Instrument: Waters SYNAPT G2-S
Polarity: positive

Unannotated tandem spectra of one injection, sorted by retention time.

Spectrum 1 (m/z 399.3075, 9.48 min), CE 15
below 10%: 128.956 167.035 224.031 229.078 271.747 277.103 283.270 284.263 285.334 340.363 358.972. above 10% of base peak: 213.116 283.262 399.306.

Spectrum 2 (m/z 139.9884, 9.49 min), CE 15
above 10% of base peak: 100.958 123.067.

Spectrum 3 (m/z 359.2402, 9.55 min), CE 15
below 10%: 101.119 126.975 160.109 190.076 224.032 248.121 313.197 315.124 317.200 340.354 343.288 344.160 353.766. above 10% of base peak: 359.240.

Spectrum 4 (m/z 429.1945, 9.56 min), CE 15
above 10% of base peak: 120.089 214.864 243.209 261.110 265.095 281.107 302.135 311.292 311.297 312.298 317.187 371.245 374.182 389.190.

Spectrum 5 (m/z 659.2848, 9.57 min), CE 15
above 10% of base peak: 112.893 221.029 232.812 329.039 349.185 360.776 364.255 367.186 370.883 454.835 456.840 460.721 597.315 635.984.

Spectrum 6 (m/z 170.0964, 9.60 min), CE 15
above 10% of base peak: 115.053 116.057 116.066 117.056 128.063 143.951 144.084 145.089 149.163 151.055 152.062 156.143 159.104 170.096.

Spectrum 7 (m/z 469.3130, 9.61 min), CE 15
below 10%: 135.004 166.090 196.881 207.023 234.813 298.932 333.982 340.353 422.216 423.295 451.963. above 10% of base peak: 333.275 469.307 469.318.

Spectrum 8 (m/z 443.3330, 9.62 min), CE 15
below 10%: 141.071 159.998 184.888 184.895 273.776 352.964 359.162 363.250 387.160 433.965. above 10% of base peak: 232.098 386.295 408.309 443.335.

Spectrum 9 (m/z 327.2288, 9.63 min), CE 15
above 10% of base peak: 118.100 128.075 130.915 148.089 186.224 194.962 199.121 204.149 210.091 225.076 227.111 271.973 273.155 290.157.

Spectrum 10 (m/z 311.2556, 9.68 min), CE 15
above 10% of base peak: 107.059 121.103 141.058 156.011 164.921 170.074 184.891 201.066 205.104 236.121 252.120 273.137 307.309 311.254.

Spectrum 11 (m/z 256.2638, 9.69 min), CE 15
above 10% of base peak: 144.082 156.891 187.054 198.116 203.126 212.101 214.130 214.157 215.090 215.126 215.158 243.124 244.179 256.266.

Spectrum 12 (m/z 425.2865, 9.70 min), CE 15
below 10%: 177.165 182.059 184.977 191.036 204.078 258.953 285.293 301.128 344.113 385.172. above 10% of base peak: 314.039 381.078 425.286.

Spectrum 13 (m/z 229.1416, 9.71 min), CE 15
above 10% of base peak: 102.953 107.062 122.084 135.076 144.051 145.088 158.100 159.079 160.112 162.112 188.117 189.129 202.121 204.082.

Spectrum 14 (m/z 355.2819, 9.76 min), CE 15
above 10% of base peak: 146.072 151.113 170.941 186.917 197.077 215.105 295.167 313.033 314.213 315.236 316.269 319.057 346.963 355.284.

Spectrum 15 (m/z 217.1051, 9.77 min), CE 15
above 10% of base peak: 106.064 116.059 119.062 128.062 132.046 132.064 133.096 134.070 142.058 149.125 161.114 189.124 206.090 217.108.

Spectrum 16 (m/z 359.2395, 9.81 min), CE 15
below 10%: 118.973 119.086 150.116 159.002 185.891 188.235 219.184 247.175 256.136 264.849 277.001 305.212 343.685. above 10% of base peak: 359.239.

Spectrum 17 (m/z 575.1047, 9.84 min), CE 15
above 10% of base peak: 106.952 185.019 186.916 213.006 254.953 258.149 328.852 394.842 394.872 508.447 514.016 516.308 531.228 532.236.

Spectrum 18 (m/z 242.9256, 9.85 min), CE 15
above 10% of base peak: 108.069 129.073 131.088 132.083 132.104 137.073 171.090 184.096 184.107 187.124 200.088 201.110 215.116 216.121.

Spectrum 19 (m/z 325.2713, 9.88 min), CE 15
below 10%: 126.091. above 10% of base peak: 108.959 109.103 174.861 184.209 200.191 213.765 215.895 226.222 230.154 234.853 269.010 283.153 325.274.

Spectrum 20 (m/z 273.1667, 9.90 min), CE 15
above 10% of base peak: 105.045 119.073 145.102 152.104 174.108 174.125 175.989 180.075 185.095 215.110 216.838 217.132 218.093 273.168.

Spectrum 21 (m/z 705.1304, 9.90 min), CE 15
above 10% of base peak: 218.840 243.097 250.869 310.788 356.810 442.870 463.686 500.687 514.567 567.215 596.776 613.760 658.922 705.133.

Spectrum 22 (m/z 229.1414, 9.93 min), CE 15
above 10% of base peak: 135.103 137.007 144.098 146.062 147.094 147.988 148.087 149.072 164.983 172.038 173.133 190.086 198.027 226.266.

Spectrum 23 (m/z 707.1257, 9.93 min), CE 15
above 10% of base peak: 182.810 200.970 216.835 230.876 272.828 361.272 488.776 508.748 536.374 564.661 623.344 669.037 707.124 707.135.

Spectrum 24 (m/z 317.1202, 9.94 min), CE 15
above 10% of base peak: 142.080 145.099 163.089 179.152 186.913 203.019 209.069 233.151.

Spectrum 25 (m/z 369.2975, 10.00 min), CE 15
below 10%: 220.174 278.950 292.070 296.202 351.174. above 10% of base peak: 132.115 142.082 189.134 222.063 284.996 303.967 324.139 351.254 369.295.

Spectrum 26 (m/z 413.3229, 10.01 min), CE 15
above 10% of base peak: 121.992 174.171 238.190 252.717 279.018 328.232 336.182 345.425 355.004 358.683 370.333 378.962 395.806 413.328.

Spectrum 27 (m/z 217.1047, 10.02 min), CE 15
above 10% of base peak: 116.049 120.058 128.062 131.068 132.081 134.073 143.074 144.083 160.106 177.081 178.114 179.134 183.861 217.107.

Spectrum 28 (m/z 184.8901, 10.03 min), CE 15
above 10% of base peak: 100.088 120.081 126.091 157.080 170.097 184.893.

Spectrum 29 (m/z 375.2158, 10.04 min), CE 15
above 10% of base peak: 114.092 121.073 136.048 158.096 184.891 194.943 202.889 216.842 221.000 222.906 230.190 292.204 302.998 375.216.

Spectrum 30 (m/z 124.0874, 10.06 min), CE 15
above 10% of base peak: 102.141 104.956 105.113 106.141 108.003 117.942 118.069 119.099 121.001 124.088.

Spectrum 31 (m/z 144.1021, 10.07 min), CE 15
above 10% of base peak: 103.956 103.959 105.956 105.968 110.095 114.063 120.078 130.062 132.067 133.091 144.099.

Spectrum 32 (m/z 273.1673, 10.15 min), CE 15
above 10% of base peak: 116.072 132.070 158.099 169.106 177.143 180.081 184.113 187.196 212.111 217.955 227.163 232.137 258.214 273.166.

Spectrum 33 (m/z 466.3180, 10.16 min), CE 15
above 10% of base peak: 112.898 184.866 185.893 258.828 270.316 299.051 305.672 354.177 365.152 453.218 466.311.

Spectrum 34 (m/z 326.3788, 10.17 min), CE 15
above 10% of base peak: 154.967 178.080 192.015 200.860 214.139 228.137 232.118 243.888 257.952 268.146 281.049 284.293 287.194 326.374.

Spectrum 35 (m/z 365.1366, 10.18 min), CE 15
above 10% of base peak: 105.033 171.117 276.132 293.118 303.038 324.327 324.985 328.315 348.205 365.141.

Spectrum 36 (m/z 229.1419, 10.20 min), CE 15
above 10% of base peak: 123.094 127.853 145.078 146.976 158.864 163.841 172.112 173.068 186.105 190.099 203.158 211.977 225.781 229.143.

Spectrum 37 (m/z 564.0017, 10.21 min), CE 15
above 10% of base peak: 122.923 158.964 287.844 294.818 319.768 384.153 434.783 472.762 473.818 488.950 493.834 521.738 555.620 564.006.

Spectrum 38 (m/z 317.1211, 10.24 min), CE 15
above 10% of base peak: 109.078 165.871 176.120 184.888 195.228 222.106 235.107 259.085 287.271 301.213 303.143 317.119.

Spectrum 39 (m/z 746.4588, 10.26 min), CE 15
below 10%: 120.917 246.149 283.215 395.760 435.073 505.202 513.140 658.265. above 10% of base peak: 324.760 350.288 600.749 619.310 734.430 746.458.

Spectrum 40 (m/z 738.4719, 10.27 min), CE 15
below 10%: 174.939 180.930 283.977 362.811 382.774 429.678 443.756 484.578 545.079 572.450 710.435 718.824 731.231. above 10% of base peak: 738.473.

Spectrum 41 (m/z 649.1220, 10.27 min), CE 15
above 10% of base peak: 106.952 107.954 160.904 174.940 226.956 375.190 419.777 498.745 529.300 536.753 559.364 579.101 618.245 649.115.

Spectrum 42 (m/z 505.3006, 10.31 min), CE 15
above 10% of base peak: 180.941 216.836 230.816 232.809 268.847 297.037 300.915 302.358 332.115 338.248 432.382.

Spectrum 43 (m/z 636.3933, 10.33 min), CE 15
below 10%: 173.106 220.034 221.920 289.106 340.415 348.397 353.264 423.976 453.178 547.330 558.536 606.398. above 10% of base peak: 156.077 636.396.

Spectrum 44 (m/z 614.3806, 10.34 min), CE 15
below 10%: 122.925 211.004 326.391 355.683 382.446 423.969 454.527 513.706 515.077 525.854 558.680 580.497 584.372. above 10% of base peak: 614.381.

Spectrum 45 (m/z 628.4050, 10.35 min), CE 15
below 10%: 274.874 294.129 296.995 325.832 354.675 368.690 491.722 572.276. above 10% of base peak: 393.446 500.289 569.278 585.380 606.176 628.408.

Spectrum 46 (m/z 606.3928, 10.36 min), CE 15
below 10%: 184.891 311.291 321.072 343.843 382.155 387.756 406.127 415.031 420.751 424.726 439.207 459.943 571.356. above 10% of base peak: 606.391.

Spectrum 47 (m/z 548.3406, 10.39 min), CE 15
below 10%: 164.194 402.848. above 10% of base peak: 124.057 137.934 315.739 322.935 424.903 447.742 461.420 493.679 494.057 495.792 537.299 548.342.

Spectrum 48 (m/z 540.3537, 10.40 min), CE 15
below 10%: 164.898 191.883 301.123 316.685 346.918 357.433 431.991 447.402 449.083 491.004 515.757 519.506 526.818. above 10% of base peak: 540.353.

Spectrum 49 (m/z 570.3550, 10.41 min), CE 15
above 10% of base peak: 118.991 133.087 222.920 301.801 329.206 335.229 356.856 367.008 388.832 433.159 436.862 478.511 503.325 541.203.

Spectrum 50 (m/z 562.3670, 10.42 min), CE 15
above 10% of base peak: 122.927 124.922 167.170 224.032 288.908 289.795 359.118 370.776 383.069 388.766 457.878 474.819 491.862 543.320.

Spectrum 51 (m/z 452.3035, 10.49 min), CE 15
above 10% of base peak: 112.897 168.003 184.885 258.823 271.215 290.873 293.284 334.186 341.909 384.114 390.421 398.019 409.677 415.197.

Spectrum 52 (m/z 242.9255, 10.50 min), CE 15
above 10% of base peak: 118.066 124.087 144.059 146.058 149.111 150.102 158.069 161.109 164.107 171.065 175.095 176.120 184.089 212.116.

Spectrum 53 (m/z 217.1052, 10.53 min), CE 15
above 10% of base peak: 107.885 123.093 137.092 144.082 145.082 158.073 166.110 176.986 177.150 177.853 178.907 189.931 200.222 217.107.

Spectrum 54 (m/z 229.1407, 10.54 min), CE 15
above 10% of base peak: 118.069 125.093 127.056 132.083 133.068 148.087 148.111 159.982 168.077 172.088 198.095 214.054 214.132 229.143.

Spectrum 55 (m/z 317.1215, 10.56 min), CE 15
above 10% of base peak: 171.096 184.888 191.119 192.141 203.129 230.792 233.103 251.027 276.081 279.104 300.274 317.118 317.125.

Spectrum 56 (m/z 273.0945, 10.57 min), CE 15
above 10% of base peak: 111.094 132.083 141.068 162.114 168.083 175.127 177.146 186.915 188.120 189.138 198.127 207.160 233.209 247.193.

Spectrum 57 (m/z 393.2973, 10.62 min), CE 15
above 10% of base peak: 191.033 191.987 197.058 216.840 247.055 266.060 393.299.

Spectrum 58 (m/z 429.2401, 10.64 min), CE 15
above 10% of base peak: 166.061 210.936 221.112 234.806 234.830 311.292 314.109.

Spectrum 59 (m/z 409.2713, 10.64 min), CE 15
above 10% of base peak: 122.925 145.062 203.064 250.129 301.145 310.140 350.240.

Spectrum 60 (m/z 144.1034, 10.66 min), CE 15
above 10% of base peak: 103.956 104.952 105.957 116.919 122.080 126.132 131.058 131.892 132.968 138.974 141.182 144.103.

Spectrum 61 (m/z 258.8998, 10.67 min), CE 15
above 10% of base peak: 119.085 146.076 155.867 157.065 161.109 171.053 172.088 179.118 199.123 201.045 203.136 224.186 244.164 251.110.

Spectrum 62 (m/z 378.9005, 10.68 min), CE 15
above 10% of base peak: 138.051 184.117 211.125 222.197 247.228 274.139 286.695 323.211 361.269.

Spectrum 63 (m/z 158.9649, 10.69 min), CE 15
above 10% of base peak: 100.077 105.073 113.116 115.055 120.082 122.070 123.019 132.082 140.061 148.075 157.065 157.087.

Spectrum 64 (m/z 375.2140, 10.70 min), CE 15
above 10% of base peak: 152.905 188.916 189.056 237.096 317.210 321.179 321.913 335.132 375.219.

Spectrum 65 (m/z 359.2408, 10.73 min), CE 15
below 10%: 117.072 215.043 224.031 232.818 277.167 324.355 329.972 337.891 343.827. above 10% of base peak: 212.117 245.029 249.069 355.399 359.243.

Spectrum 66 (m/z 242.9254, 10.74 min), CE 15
above 10% of base peak: 124.090 129.025 141.926 155.059 161.075 172.116 186.101 187.107 199.098 202.140 209.060 228.093 237.089 239.745.

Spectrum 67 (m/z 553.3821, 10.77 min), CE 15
below 10%: 147.002 164.919 192.036 200.856 201.053 288.156 378.321 380.251 407.707 420.690 435.307. above 10% of base peak: 216.838 493.261 553.378.

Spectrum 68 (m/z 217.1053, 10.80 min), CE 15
above 10% of base peak: 105.073 108.857 123.977 128.876 140.816 147.095 150.036 174.197 174.988 175.115 191.112 195.057 199.786 213.038.

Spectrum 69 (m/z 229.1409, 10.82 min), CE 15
above 10% of base peak: 108.068 135.091 135.102 137.083 148.087 152.907 158.095 174.129 175.095 175.123 175.133 191.156 201.052 214.111.

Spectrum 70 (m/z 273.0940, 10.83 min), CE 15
above 10% of base peak: 101.909 107.062 130.064 132.059 172.048 173.979 178.148 182.093 202.059 235.153 245.113 262.734 273.091.

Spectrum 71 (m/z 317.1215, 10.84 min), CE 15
above 10% of base peak: 140.051 167.995 184.888 189.151 194.954 215.003 257.139 262.104 304.175 317.120.

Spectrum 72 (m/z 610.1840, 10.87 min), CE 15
above 10% of base peak: 147.065 149.045 221.081 221.088 223.084 267.000 268.004 281.050 355.069 356.066 356.074 357.068 400.986 401.985.

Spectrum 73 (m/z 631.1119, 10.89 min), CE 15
below 10%: 121.902 122.923 158.966 223.947 252.116 279.871 406.795 436.515 496.095 559.064 560.365 606.474 615.788. above 10% of base peak: 631.112.

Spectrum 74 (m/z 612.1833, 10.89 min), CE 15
above 10% of base peak: 221.085 222.086 223.083 267.000 267.999 268.996 269.002 281.051 283.048 355.071 355.078 356.069 357.064 401.988.

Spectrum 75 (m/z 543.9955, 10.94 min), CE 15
above 10% of base peak: 122.927 142.012 154.191 193.795 250.287 307.823 338.692 369.918 377.432 383.411 386.993 414.111 422.728 500.537.

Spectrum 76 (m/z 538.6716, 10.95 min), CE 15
above 10% of base peak: 187.863 261.030 276.323 284.039 339.305 351.961 393.007 400.368 456.305 482.976 510.004 514.172 515.925 538.666.

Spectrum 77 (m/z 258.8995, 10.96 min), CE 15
above 10% of base peak: 109.076 123.077 131.074 132.094 136.166 143.019 147.169 160.092 163.108 176.120 200.120 214.160 220.158 253.253.

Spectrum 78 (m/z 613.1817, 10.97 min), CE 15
above 10% of base peak: 122.927 258.904 266.999 267.804 282.047 339.406 355.069 357.063 357.075 358.067 359.065 387.105 402.990 408.949.

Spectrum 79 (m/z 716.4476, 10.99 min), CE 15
below 10%: 204.038 242.929 362.967 390.198 418.735 429.499 492.393 513.452 561.561 599.272 617.910 619.684 641.627. above 10% of base peak: 716.448.

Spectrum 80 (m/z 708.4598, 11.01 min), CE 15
below 10%: 133.091 212.911 280.308 306.890 397.290 420.884 431.879 482.653 494.830 508.199 614.699 661.820 665.606. above 10% of base peak: 708.461.

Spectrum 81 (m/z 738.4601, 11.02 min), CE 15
above 10% of base peak: 272.862 279.208 296.937 299.990 435.674 440.163 451.111 602.301 695.449 696.445 708.961 716.187 735.594 738.459.

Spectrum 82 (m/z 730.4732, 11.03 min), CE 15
above 10% of base peak: 114.889 147.996 227.076 383.122 400.958 449.889 526.353 555.984 577.276 596.696 653.541 664.412 665.428 695.353.

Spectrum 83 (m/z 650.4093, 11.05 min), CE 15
below 10%: 103.920 242.925 264.966 270.121 313.017 327.996 339.082 349.067 388.220 437.382 473.781 536.152 597.892. above 10% of base peak: 650.408.

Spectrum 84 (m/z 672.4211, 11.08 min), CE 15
above 10% of base peak: 199.195 216.923 242.926 264.851 274.870 277.066 302.952 368.790 370.910 601.786 608.163 608.606 631.804 659.911.

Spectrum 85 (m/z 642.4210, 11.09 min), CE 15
above 10% of base peak: 242.843 283.260 289.001 298.281 360.800 401.983 480.856 552.791 577.395 607.390 608.375 610.354 619.862 642.423.

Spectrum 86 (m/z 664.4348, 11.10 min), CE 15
above 10% of base peak: 122.924 134.949 174.939 190.912 242.926 288.847 295.156 316.796 349.030 438.699 460.140 535.272 620.917 664.444.

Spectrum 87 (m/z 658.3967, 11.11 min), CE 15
above 10% of base peak: 100.935 106.950 122.924 166.954 261.074 268.854 274.873 292.875 306.917 379.232 473.237 489.368 646.750 658.390.

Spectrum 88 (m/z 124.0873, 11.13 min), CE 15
above 10% of base peak: 102.991 109.053 113.154 124.084.

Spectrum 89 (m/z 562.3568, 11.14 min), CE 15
above 10% of base peak: 135.130 177.035 178.891 190.144 229.803 269.299 279.690 300.800 322.833 348.325 360.899 511.048 520.189 562.352.

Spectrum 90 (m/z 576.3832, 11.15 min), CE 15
above 10% of base peak: 158.965 219.043 226.021 288.273 328.804 353.408 371.242 407.167 409.677 424.141 428.706 462.797 492.028 576.382.

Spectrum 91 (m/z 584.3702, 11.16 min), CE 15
above 10% of base peak: 158.966 245.984 248.941 251.201 269.193 298.149 364.918 381.139 411.338 431.674 513.239 560.279 569.587 578.404.
